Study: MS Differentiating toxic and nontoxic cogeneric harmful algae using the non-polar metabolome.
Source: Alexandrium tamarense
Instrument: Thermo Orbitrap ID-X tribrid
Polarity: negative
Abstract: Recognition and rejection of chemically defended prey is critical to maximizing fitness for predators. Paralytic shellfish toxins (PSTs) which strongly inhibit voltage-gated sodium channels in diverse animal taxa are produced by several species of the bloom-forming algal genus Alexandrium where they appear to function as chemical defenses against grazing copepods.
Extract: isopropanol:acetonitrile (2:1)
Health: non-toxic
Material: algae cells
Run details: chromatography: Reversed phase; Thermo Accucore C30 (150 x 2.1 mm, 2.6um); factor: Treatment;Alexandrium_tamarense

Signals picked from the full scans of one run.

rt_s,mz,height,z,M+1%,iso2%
86,479.266,1.3e5,-,-,-
86,1007.486,9.9e4,-,-,-
86,1020.562,9.5e4,-,-,-
87,672.114,4.9e5,-,-,-
87,670.117,4.2e5,-,-,-
87,891.439,2.0e5,-,-,-
87,1055.536,1.7e5,-,-,-
87,858.421,1.6e5,-,-,-
87,855.402,1.4e5,-,-,-
87,273.187,1.3e5,-,-,-
87,439.190,4.9e5,1,26,28
87,635.214,1.5e5,-,-,-
87,741.336,1.4e5,-,-,-
87,889.423,1.3e5,-,-,-
87,835.467,9.4e4,-,-,-
88,291.197,4.9e5,1,25,-
88,1067.580,2.7e5,1,65,-
88,365.269,2.1e5,1,32,-
88,395.259,1.2e5,-,-,-
88,743.333,1.2e5,-,-,-
88,1017.620,1.0e5,-,-,-
88,568.963,9.0e4,-,-,-
89,705.360,2.2e5,1,49,39
89,279.164,1.5e5,-,-,-
89,625.323,1.3e5,-,-,-
89,669.279,1.2e5,-,-,-
89,637.323,3.1e5,1,39,-
89,313.175,3.0e5,-,-,-
89,553.168,2.6e5,1,40,-
89,671.163,2.3e5,-,-,-
89,369.147,2.0e5,-,-,-
89,892.442,1.5e5,-,-,-
89,821.473,1.5e5,1,32,-
89,581.352,1.4e5,-,-,-
89,477.323,1.3e5,-,-,-
89,592.264,1.2e5,-,-,-
89,847.449,1.0e5,-,-,-
89,638.254,9.0e4,-,-,-
90,549.266,4.0e5,-,-,-
90,857.418,3.0e5,-,-,-
